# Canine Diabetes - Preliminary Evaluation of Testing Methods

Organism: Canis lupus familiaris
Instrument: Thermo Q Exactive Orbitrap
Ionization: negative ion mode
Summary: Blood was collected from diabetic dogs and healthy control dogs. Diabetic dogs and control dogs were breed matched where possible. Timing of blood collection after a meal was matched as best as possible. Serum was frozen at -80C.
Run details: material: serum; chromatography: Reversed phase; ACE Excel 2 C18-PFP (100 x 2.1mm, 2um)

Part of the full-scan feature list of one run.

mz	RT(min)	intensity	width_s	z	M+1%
120.0205	0.05	6.1e5	1	-	-
122.0362	0.05	6.0e5	1	-	-
123.0314	0.05	5.4e5	1	-	-
108.0204	0.05	4.9e5	1	-	-
128.0105	0.05	4.7e5	1	-	-
143.0362	0.05	4.5e5	1	-	-
155.0362	0.05	4.2e5	1	-	-
133.0520	0.05	3.5e5	1	-	-
122.0473	0.05	3.4e5	1	-	-
119.0250	0.05	2.8e5	1	-	-
149.0581	0.05	2.4e5	1	-	-
96.0201	0.05	2.1e5	1	-	-
138.0422	0.05	2.0e5	1	-	-
124.0154	0.05	1.9e5	1	-	-
104.0253	0.05	1.8e5	1	-	-
91.0299	0.05	1.4e5	1	-	-
95.0360	0.05	1.2e5	1	-	-
126.9052	0.05	1.0e5	1	-	-
159.0425	0.05	5.4e5	1	-	-
121.0157	0.05	5.1e5	1	-	-
145.0519	0.05	5.0e5	1	-	-
175.0374	0.05	5.0e5	1	-	-
135.0315	0.05	4.6e5	1	-	-
160.0271	0.05	4.5e5	1	-	-
174.0533	0.05	4.4e5	1	-	-
119.0364	0.05	4.3e5	1	-	-
90.0094	0.05	4.1e5	1	-	-
134.0473	0.05	3.7e5	1	-	-
110.0360	0.05	3.5e5	1	-	-
163.9082	0.05	3.3e5	1	-	-
144.0316	0.05	3.1e5	1	-	-
200.0439	0.05	3.1e5	1	-	-
147.0426	0.05	2.8e5	1	-	-
94.0044	0.05	2.7e5	1	-	-
199.0486	0.05	2.6e5	1	-	-
188.0327	0.05	2.5e5	1	-	-
184.0377	0.05	2.3e5	1	-	-
165.9059	0.05	2.2e5	1	-	-
187.0486	0.05	2.1e5	1	-	-
202.0484	0.05	1.8e5	1	-	-
